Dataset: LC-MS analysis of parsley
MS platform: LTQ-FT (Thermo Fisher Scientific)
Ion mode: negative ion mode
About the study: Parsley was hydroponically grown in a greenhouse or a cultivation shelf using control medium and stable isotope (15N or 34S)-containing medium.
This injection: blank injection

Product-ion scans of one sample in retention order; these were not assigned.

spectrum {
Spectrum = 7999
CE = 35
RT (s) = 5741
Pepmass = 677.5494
#mz  I
269.1082  73
407.9709  159
424.2401  83
449.5513  89
549.5579  100
581.7348  93
589.4992  105
593.2089  136
603.0346  108
609.0940  233
613.2386  146
615.6737  246
617.9717  108
619.6594  176
630.9792  166
631.5910  120
633.2715  643
641.2296  271
641.9467  257
654.1771  69
659.4944  999
675.6150  91
}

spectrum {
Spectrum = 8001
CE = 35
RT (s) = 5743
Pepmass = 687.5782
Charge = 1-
#mz  I
282.1725  30
315.0609  27
329.7891  30
372.1414  25
389.4066  35
416.8772  34
442.3407  37
467.6675  26
480.0198  26
491.2418  23
516.9921  24
575.8779  27
581.0283  36
603.8555  23
628.1606  48
630.3773  55
641.9543  101
642.7542  999
644.4499  27
665.3173  21
670.3159  64
671.4262  44
}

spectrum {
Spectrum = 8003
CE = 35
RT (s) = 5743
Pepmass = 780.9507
#mz  I
281.0220  146
319.2157  59
369.0742  70
413.4455  98
480.9807  118
495.3603  95
531.0689  96
540.4089  65
609.8788  53
632.1550  67
683.1472  111
692.6002  66
718.6244  111
732.8088  103
734.4592  149
736.0460  273
737.1903  123
741.1129  107
742.4124  83
757.7455  60
762.6323  999
763.6370  132
}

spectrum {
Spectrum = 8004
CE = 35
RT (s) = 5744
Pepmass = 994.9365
#mz  I
486.4387  99
492.1480  64
552.5456  125
697.4380  96
724.5969  72
765.5226  60
811.3348  298
873.2750  203
898.1289  104
905.1179  118
907.0779  81
930.8756  999
936.1049  78
936.7803  101
948.3828  162
954.9888  87
961.2180  86
962.9395  60
974.9512  304
976.7468  680
977.8380  204
990.5588  63
}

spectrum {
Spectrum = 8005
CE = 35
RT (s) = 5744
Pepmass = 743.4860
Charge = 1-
#mz  I
277.2683  65
278.2828  42
279.3120  71
280.2345  46
415.1017  74
416.9488  58
487.2651  50
491.0287  69
504.0245  45
507.2285  213
508.3716  558
509.3383  609
681.0560  999
698.7077  79
699.3863  62
701.1166  193
701.8170  42
722.2150  62
724.9428  55
726.9832  100
731.4733  43
735.9336  216
}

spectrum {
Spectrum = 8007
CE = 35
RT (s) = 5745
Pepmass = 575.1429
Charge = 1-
#mz  I
457.2596  37
478.2952  36
501.0405  253
519.2804  83
530.5735  312
531.1810  999
556.2146  46
}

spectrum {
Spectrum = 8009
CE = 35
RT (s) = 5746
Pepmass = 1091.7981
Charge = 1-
#mz  I
713.4069  87
714.4060  289
715.6865  98
758.6691  186
759.5328  183
760.4216  224
761.5115  223
781.5258  118
904.7777  100
927.0411  85
935.0487  117
988.2588  125
1007.5491  96
1016.9280  110
1028.4609  98
1040.6521  139
1043.5575  127
1045.0411  457
1045.6558  999
1055.2158  306
1073.0293  215
1083.8708  145
}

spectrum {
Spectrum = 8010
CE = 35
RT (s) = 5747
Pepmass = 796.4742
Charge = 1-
#mz  I
466.1139  44
731.9655  84
750.4056  999
752.3472  23
}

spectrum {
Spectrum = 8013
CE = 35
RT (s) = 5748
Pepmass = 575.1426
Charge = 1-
#mz  I
457.3688  39
486.9208  33
501.0486  195
519.2762  61
530.3259  142
531.1076  999
}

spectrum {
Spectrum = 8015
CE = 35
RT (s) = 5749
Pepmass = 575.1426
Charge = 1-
#mz  I
458.2213  42
480.3458  23
487.0856  24
488.0091  25
501.2038  182
502.2009  169
518.9350  30
519.5891  36
520.2875  31
529.4894  29
531.0512  999
532.1381  899
557.3762  59
558.5074  25
}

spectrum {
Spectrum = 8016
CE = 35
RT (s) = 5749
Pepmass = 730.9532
#mz  I
268.9881  120
331.1640  329
381.0885  169
472.2454  146
477.0205  331
479.3399  134
531.0381  123
546.3819  125
570.2116  120
633.6198  164
670.6328  132
673.8704  120
677.2546  131
684.3005  999
685.1010  268
687.6907  206
700.8337  204
707.7564  128
711.0715  396
712.2744  700
713.3637  347
715.4293  198
}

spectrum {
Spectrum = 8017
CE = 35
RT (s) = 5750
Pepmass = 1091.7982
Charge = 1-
#mz  I
584.2754  59
607.0618  62
713.3762  127
745.8488  117
746.6545  64
760.4700  127
761.4723  242
779.0751  85
866.6514  79
986.9972  66
994.9824  49
1006.9266  192
1008.2511  107
1012.7002  55
1043.3125  79
1045.4901  999
1053.5641  61
1068.1001  116
1071.9264  107
1073.0554  192
1076.8967  118
1084.8647  66
}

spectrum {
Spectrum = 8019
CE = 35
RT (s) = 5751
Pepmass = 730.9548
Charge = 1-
#mz  I
280.9862  418
331.1112  276
381.2863  470
431.1407  822
460.9880  260
463.2666  339
476.3232  198
479.3891  263
481.1531  507
626.7270  360
669.4584  250
684.4503  999
685.8677  625
687.2552  466
691.0452  239
708.0105  245
710.2692  250
711.2745  469
712.3729  494
713.6401  814
715.4738  849
722.0280  419
}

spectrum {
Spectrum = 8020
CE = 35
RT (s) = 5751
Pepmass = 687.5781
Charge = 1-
#mz  I
356.8351  31
431.1865  27
530.1335  39
573.1285  27
608.5967  22
612.0730  29
615.3661  42
619.9411  31
627.3106  21
641.9296  207
642.7441  999
644.2222  64
645.0328  64
656.8898  42
667.1987  47
668.0532  26
670.3237  106
671.1700  109
671.9871  29
672.8150  43
}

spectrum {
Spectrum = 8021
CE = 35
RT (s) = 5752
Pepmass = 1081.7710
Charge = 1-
#mz  I
478.9355  23
536.9626  27
568.4910  22
697.7157  54
748.7966  63
750.2727  920
751.5260  999
831.2405  25
845.4845  39
956.7238  40
979.9203  65
1012.6185  38
1019.2266  23
1035.2004  82
1063.5756  75
}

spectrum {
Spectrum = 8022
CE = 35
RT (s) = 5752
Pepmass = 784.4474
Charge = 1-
#mz  I
325.2401  39
429.1912  98
439.0911  36
453.1693  71
454.1908  793
455.1688  999
525.7021  33
532.4100  29
563.3835  42
620.5285  127
653.6011  40
693.2439  35
697.4205  35
711.2223  30
721.1639  52
738.6664  72
739.4411  72
741.3616  79
749.5041  220
765.1486  50
767.1179  86
776.3132  30
}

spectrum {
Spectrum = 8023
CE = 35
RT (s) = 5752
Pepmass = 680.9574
#mz  I
255.2497  266
275.1541  362
281.0854  286
381.1127  418
431.0914  372
437.7047  163
507.5006  163
523.4772  240
525.3361  170
583.4034  282
611.9930  157
619.2089  449
621.2896  267
622.8045  264
626.5163  150
634.2664  537
635.1270  331
636.1274  271
637.2347  423
662.5673  999
663.6244  587
666.8549  197
}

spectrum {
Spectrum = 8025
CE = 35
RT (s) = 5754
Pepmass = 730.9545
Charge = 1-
#mz  I
265.1594  180
281.1181  420
331.0105  732
355.1812  221
369.3820  199
431.1053  547
481.0314  264
531.1655  476
566.0757  187
607.8826  169
628.1431  183
644.6009  266
645.2380  207
656.3425  175
683.6749  343
684.6168  558
686.1146  222
687.6660  162
693.6452  226
710.9726  245
713.4238  999
714.9593  636
}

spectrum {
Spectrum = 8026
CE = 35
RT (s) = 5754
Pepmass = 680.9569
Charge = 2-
#mz  I
237.5201  139
280.9943  310
330.9584  208
371.0889  161
423.3770  149
425.4893  120
481.3734  205
539.2042  109
575.2305  117
590.6663  130
618.7975  156
619.5356  96
620.5128  184
622.3311  191
635.0455  177
636.4711  163
637.4186  111
644.2935  98
661.3506  139
662.4877  999
663.4337  632
665.6395  136
}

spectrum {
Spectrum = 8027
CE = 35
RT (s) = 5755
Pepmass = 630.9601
#mz  I
269.2168  134
280.9987  439
310.1578  229
330.9391  367
370.4012  130
381.1328  324
395.3064  135
431.0784  346
480.8080  202
485.4565  185
531.3755  202
547.5689  204
550.4698  243
562.9771  161
568.4755  207
584.5046  300
585.2464  382
587.4355  447
593.2220  248
610.9598  162
612.2421  999
613.4656  558
}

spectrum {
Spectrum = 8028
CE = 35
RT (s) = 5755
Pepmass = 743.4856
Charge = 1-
#mz  I
254.2386  32
255.2917  67
277.2918  33
279.3448  122
280.2735  39
413.2915  88
414.4759  96
415.3339  27
453.3987  59
483.4760  32
507.3013  284
508.3427  358
509.2969  382
661.1885  29
680.9211  999
699.1041  25
701.4324  29
724.9512  58
727.1594  42
727.9064  23
728.6572  49
729.6942  39
}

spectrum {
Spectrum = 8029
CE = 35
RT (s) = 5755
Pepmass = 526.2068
#mz  I
311.3473  29
335.2146  24
409.2195  30
423.4529  21
433.2722  33
437.4121  36
438.8886  23
445.5180  21
463.3171  70
465.6533  35
467.3665  34
468.6675  22
479.7732  61
480.5058  70
481.5579  72
507.3642  284
508.3425  303
509.2787  999
510.2443  43
511.2593  33
521.1364  22
}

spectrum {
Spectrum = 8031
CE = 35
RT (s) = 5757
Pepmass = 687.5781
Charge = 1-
#mz  I
641.6609  999
669.3860  143
670.4905  42
}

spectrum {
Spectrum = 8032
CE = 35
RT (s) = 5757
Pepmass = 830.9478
#mz  I
268.7344  323
281.1810  217
331.0863  999
352.3643  215
369.1046  215
374.2823  216
405.4937  218
592.5676  202
627.2045  234
631.1922  202
698.5656  525
699.4800  451
718.8395  223
762.3302  274
770.6708  510
776.5997  391
786.8676  208
794.1630  216
794.8704  189
810.8687  216
813.3523  214
815.5968  470
}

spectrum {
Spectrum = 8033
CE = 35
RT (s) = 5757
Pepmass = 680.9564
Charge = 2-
#mz  I
271.1246  116
275.1381  206
279.3102  143
330.9824  141
379.3024  96
381.1741  138
407.0773  116
418.9396  100
491.6735  97
531.0745  115
590.4461  161
592.2782  92
593.9731  111
596.9548  157
613.3094  337
617.5128  170
618.5528  171
620.8146  107
636.1242  249
660.8952  428
662.7490  999
663.6497  357
}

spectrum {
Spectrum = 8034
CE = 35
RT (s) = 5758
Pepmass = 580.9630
#mz  I
281.1320  109
330.9503  161
369.2051  81
381.0554  89
449.5073  84
493.5400  78
505.6721  114
518.6992  191
519.7795  85
520.5670  100
521.4579  191
522.4550  80
527.2408  72
534.4440  159
535.4916  249
536.6596  269
537.5949  349
544.9956  93
547.2913  81
560.7779  107
562.3688  370
563.4116  999
}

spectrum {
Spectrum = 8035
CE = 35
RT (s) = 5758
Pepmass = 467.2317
#mz  I
405.4252  37
421.2876  24
422.8555  35
449.3132  999
450.2348  169
451.3036  39
}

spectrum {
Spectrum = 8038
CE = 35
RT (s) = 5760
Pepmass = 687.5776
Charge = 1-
#mz  I
281.2234  21
357.1318  22
627.7520  29
636.8947  35
641.5591  999
643.2048  41
651.2324  29
667.0007  23
668.2932  23
669.3023  60
670.2999  37
671.3760  43
672.2803  31
687.5703  37
}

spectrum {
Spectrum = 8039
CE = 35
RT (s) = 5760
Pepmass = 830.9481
#mz  I
241.1456  190
336.9036  239
381.1151  558
424.1326  202
430.9455  212
497.4177  216
524.3016  304
531.2297  224
553.2089  261
554.5210  267
576.9474  194
584.3963  235
631.1371  295
745.6186  385
783.9181  307
784.5396  298
787.8477  499
792.4991  495
794.7571  213
799.3076  260
811.0054  999
812.6626  372
}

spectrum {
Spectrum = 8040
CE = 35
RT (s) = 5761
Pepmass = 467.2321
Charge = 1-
#mz  I
423.4707  42
449.2787  999
450.2365  247
451.2437  69
}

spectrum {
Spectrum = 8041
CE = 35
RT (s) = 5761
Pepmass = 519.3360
#mz  I
265.0804  117
266.1940  20
405.3475  28
457.4368  40
475.4409  353
476.4219  109
477.4464  23
501.4318  999
502.4441  301
503.3891  416
504.4471  102
}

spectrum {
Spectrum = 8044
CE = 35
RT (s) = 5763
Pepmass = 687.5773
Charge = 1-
#mz  I
281.3501  30
608.2064  21
626.3837  26
627.4608  33
631.3939  39
641.7358  999
643.4369  25
653.6257  21
667.6780  23
669.0798  54
670.9080  54
}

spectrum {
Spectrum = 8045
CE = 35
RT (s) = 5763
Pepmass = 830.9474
#mz  I
241.0608  280
481.0894  309
500.1608  330
503.7315  205
514.0868  235
522.0186  195
553.2752  338
630.8951  431
682.2402  203
733.4448  238
757.7633  191
770.2999  219
776.5155  562
784.4527  999
788.3978  173
790.8693  190
792.7703  268
793.7587  227
794.5758  236
810.5746  185
812.4944  590
813.3920  445
}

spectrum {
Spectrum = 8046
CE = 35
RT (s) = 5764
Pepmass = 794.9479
#mz  I
464.2606  44
538.4415  33
731.0093  650
748.4741  999
775.1076  29
}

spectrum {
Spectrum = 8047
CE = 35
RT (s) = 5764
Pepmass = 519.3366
#mz  I
265.1479  96
266.1546  48
459.7976  25
461.3747  20
465.3389  46
473.1352  27
475.4329  378
476.4374  161
477.4506  53
483.0798  32
501.4749  999
502.4414  363
503.3315  539
504.4665  169
}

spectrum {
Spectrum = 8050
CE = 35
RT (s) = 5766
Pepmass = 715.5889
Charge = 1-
#mz  I
461.4286  412
630.1031  20
669.4658  105
697.5380  68
699.5812  999
700.3135  36
}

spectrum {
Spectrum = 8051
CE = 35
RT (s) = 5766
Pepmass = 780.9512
#mz  I
280.9919  50
318.3624  51
338.9323  53
380.9260  57
463.2313  72
478.1083  48
495.3428  240
539.2642  92
688.6880  63
705.8807  50
716.9822  78
721.4963  50
726.2915  74
734.3088  59
736.4767  98
737.8560  82
738.7488  76
744.5927  128
761.2957  131
762.5330  999
763.4343  154
771.7312  246
}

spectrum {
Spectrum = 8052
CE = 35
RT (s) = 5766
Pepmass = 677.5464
#mz  I
409.3645  52
413.1921  72
440.4572  72
517.4781  60
549.4521  63
561.5963  107
577.2214  65
593.0117  71
609.3056  205
615.2985  281
615.9371  112
628.4390  66
629.7031  59
631.1520  191
631.8154  167
633.5175  122
634.2239  85
641.1196  134
641.7404  108
659.5106  999
660.5523  77
667.8192  67
}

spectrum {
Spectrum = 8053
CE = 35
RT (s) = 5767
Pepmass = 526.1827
#mz  I
273.0486  59
283.1700  28
339.2783  30
353.4218  26
451.4896  39
452.2975  33
463.2908  57
463.8922  30
465.3465  178
466.9326  92
467.6887  39
479.5498  145
480.4525  144
481.4751  200
482.4698  86
489.5937  78
491.4493  86
495.7466  38
498.3268  30
507.3394  727
508.4886  425
509.3285  999
}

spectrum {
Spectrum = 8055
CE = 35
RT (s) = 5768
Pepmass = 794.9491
#mz  I
420.1331  27
463.8553  42
710.4173  23
720.6671  23
730.9278  999
734.5336  34
736.7870  23
748.4189  611
760.0284  25
774.9527  47
776.7922  92
}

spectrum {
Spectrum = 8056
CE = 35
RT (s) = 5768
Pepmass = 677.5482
#mz  I
227.1601  98
418.8735  96
425.4737  87
441.1754  165
483.5444  84
559.7613  99
589.5712  159
604.1871  142
605.5427  191
609.1534  183
613.1567  182
615.7770  121
617.3249  307
618.7445  198
631.8016  373
633.0656  449
633.7296  279
641.3864  261
643.9702  133
656.9985  131
658.1346  158
659.4172  999
}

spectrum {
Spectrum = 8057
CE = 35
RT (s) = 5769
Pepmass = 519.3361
#mz  I
265.1093  141
266.1750  43
463.4453  24
465.3877  48
475.3041  376
476.4249  129
477.5688  27
501.4100  999
502.3961  313
503.3619  340
504.3198  235
}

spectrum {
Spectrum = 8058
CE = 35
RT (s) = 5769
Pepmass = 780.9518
#mz  I
281.1135  118
381.2616  62
426.3715  61
430.9962  258
465.2365  91
471.2446  58
508.5671  54
520.2113  54
571.7635  66
580.6353  66
599.9189  66
631.1666  67
680.5147  68
695.9726  119
711.2708  107
717.1006  76
732.7982  56
736.8585  83
737.6275  137
762.5797  999
763.4843  400
765.4081  60
}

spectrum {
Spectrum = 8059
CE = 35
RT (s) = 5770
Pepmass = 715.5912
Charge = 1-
#mz  I
461.3441  435
669.1098  25
669.7565  34
671.2628  24
697.2954  53
699.6137  999
}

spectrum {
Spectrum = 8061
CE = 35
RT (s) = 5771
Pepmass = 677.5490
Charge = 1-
#mz  I
437.6984  113
497.6821  75
522.9391  87
559.5534  239
561.7870  121
565.2314  81
583.1816  92
593.0905  105
602.8608  101
612.7458  231
614.6545  155
615.6776  472
616.7562  121
617.5857  128
619.3392  160
631.1077  367
633.1735  259
633.8171  257
639.7736  66
656.9617  69
659.4491  999
660.2422  68
}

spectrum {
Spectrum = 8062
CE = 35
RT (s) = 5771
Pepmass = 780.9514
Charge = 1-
#mz  I
290.3433  58
369.0203  132
450.2225  65
495.2466  188
509.4023  68
512.1320  72
573.5838  58
592.5626  55
673.4973  71
720.2178  61
720.8925  64
722.2517  136
734.4632  319
735.1035  59
736.5037  199
737.9313  92
742.3554  61
744.5675  138
758.8491  85
762.5038  999
763.2681  174
773.6059  71
}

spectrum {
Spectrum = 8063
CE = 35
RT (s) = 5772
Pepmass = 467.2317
#mz  I
405.3748  67
406.9027  20
423.3926  71
449.2778  999
450.3421  229
451.4259  36
}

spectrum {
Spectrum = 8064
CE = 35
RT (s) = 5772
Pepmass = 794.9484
#mz  I
464.1996  37
538.4506  20
731.0526  408
747.8938  64
748.5478  999
776.6342  28
}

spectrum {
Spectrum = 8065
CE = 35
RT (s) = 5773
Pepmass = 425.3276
#mz  I
339.4166  56
351.3799  63
363.3607  502
365.3404  84
367.2664  73
381.4375  331
389.4008  300
395.1019  40
402.1924  28
405.1648  49
407.2480  999
}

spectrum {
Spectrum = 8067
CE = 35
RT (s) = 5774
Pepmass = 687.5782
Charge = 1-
#mz  I
340.3417  22
541.9344  20
604.2584  42
605.9811  31
616.3130  77
620.2464  27
626.6626  33
627.4203  41
642.1008  194
642.7017  999
643.7219  34
644.4655  37
658.0994  23
670.4028  92
673.3511  37
}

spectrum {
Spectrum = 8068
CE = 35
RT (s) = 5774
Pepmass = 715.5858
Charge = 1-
#mz  I
461.4188  449
669.5666  26
671.5676  26
697.0790  24
699.6313  999
}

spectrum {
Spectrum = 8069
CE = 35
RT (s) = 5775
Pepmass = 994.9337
#mz  I
455.5020  56
645.0252  23
648.4772  53
651.8575  28
674.7468  30
683.2991  23
695.3640  75
755.0033  25
781.5541  36
850.8018  33
906.7588  37
930.9956  999
932.5996  66
950.4424  69
951.1942  175
960.6381  26
974.9800  161
976.4725  37
}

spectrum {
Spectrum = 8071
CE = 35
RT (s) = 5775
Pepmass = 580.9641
#mz  I
268.9199  129
281.2377  103
330.9542  348
381.1053  102
397.4012  114
431.0013  101
438.1525  88
465.8094  132
493.5967  114
512.7828  238
518.6870  227
519.4154  122
520.5253  104
521.4393  184
534.3086  182
535.2374  317
536.2593  392
537.3174  323
545.4281  146
547.4269  193
562.7472  999
563.5705  907
}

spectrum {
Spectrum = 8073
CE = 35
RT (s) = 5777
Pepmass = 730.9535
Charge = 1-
#mz  I
269.0977  235
281.1467  480
331.0571  508
332.1989  215
368.7526  196
381.0223  232
384.2925  261
431.1926  362
469.1750  293
497.4509  231
531.0038  503
641.4125  209
662.1917  256
668.1937  215
673.5765  299
676.7261  293
684.7578  262
687.4993  317
700.2513  193
712.4883  983
713.4606  999
715.8992  238
}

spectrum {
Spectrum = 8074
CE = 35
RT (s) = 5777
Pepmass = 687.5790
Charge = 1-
#mz  I
283.2233  21
489.3417  21
495.0744  32
641.5558  33
642.7117  999
643.9267  35
650.4283  21
652.1130  49
670.4010  110
672.3571  38
}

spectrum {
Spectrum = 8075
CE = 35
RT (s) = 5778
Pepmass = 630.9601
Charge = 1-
#mz  I
218.8474  260
323.3317  342
331.0341  999
369.2223  435
380.9865  474
384.6970  239
403.4720  293
410.1147  292
465.4200  222
483.8649  223
551.4899  275
552.6390  294
569.6173  499
571.0298  219
585.0772  688
587.7325  365
595.1771  217
602.8814  422
611.0841  244
612.3188  912
613.3741  930
614.4600  287
}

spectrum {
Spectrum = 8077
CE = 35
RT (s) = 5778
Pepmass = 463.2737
#mz  I
209.0672  48
417.4876  24
419.1825  79
442.8442  36
444.7812  147
445.4190  466
446.4489  179
447.3473  999
448.3574  301
}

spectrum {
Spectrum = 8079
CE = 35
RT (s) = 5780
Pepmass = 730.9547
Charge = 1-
#mz  I
269.0917  336
281.0114  480
330.9691  260
357.7018  130
369.1693  120
381.0719  246
431.0790  114
462.2339  197
479.4757  133
543.4757  140
587.7272  192
605.3052  163
624.0650  125
668.6094  182
674.3140  155
686.7404  236
688.2453  149
694.4296  110
711.1538  288
712.5563  999
713.5018  383
714.7432  200
}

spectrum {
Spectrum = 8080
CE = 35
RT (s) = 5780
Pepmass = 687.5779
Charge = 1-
#mz  I
299.3703  27
431.0975  28
479.4557  22
486.9908  24
502.5254  26
580.8922  34
588.0850  26
608.3654  42
621.3165  32
625.0670  54
626.1106  23
628.5939  32
642.0031  354
642.7226  999
643.5098  42
644.6888  32
652.2363  38
667.9896  34
669.0686  90
669.6932  30
670.4968  86
672.1625  34
}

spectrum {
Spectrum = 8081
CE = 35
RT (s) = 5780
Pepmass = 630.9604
#mz  I
258.9004  207
281.1040  255
315.2960  106
331.0626  161
332.0535  100
381.1865  579
401.3635  116
480.1953  117
529.8426  97
542.6552  158
545.3582  103
558.9984  124
563.5275  149
570.4062  178
572.5267  235
585.8453  358
587.2835  203
594.4691  120
604.8654  100
612.3652  740
613.4826  999
622.2569  129
}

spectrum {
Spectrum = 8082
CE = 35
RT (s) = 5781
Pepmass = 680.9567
#mz  I
269.0375  112
331.2065  256
349.9111  174
381.0432  124
522.4515  93
546.8212  198
551.6730  91
581.3812  160
603.0515  168
618.9403  159
621.6533  87
634.1486  118
635.3200  114
636.6636  194
637.5125  269
644.3829  161
645.7947  118
653.5606  85
660.8270  517
662.6541  999
663.6523  222
664.7370  104
}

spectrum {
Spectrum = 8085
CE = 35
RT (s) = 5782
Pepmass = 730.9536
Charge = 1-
#mz  I
218.9058  288
281.0550  363
331.0941  377
368.3863  393
369.1147  282
380.8431  340
419.0580  342
431.1007  715
491.9944  224
531.1743  346
539.0466  206
581.0303  243
648.6132  215
659.2281  214
666.7474  267
671.0148  340
679.0671  305
684.4297  403
687.8160  217
712.7986  999
713.5001  364
714.2958  411
}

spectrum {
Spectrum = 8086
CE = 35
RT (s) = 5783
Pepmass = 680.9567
#mz  I
251.1217  142
280.9230  205
381.1862  243
408.3900  135
429.3601  210
431.1659  305
513.9806  135
525.4028  228
576.8902  231
591.1640  186
611.3597  221
619.7452  326
620.9394  208
634.3708  711
635.3975  423
636.4199  365
637.2150  288
638.9586  208
645.5563  134
661.1087  197
662.6049  999
663.6810  504
}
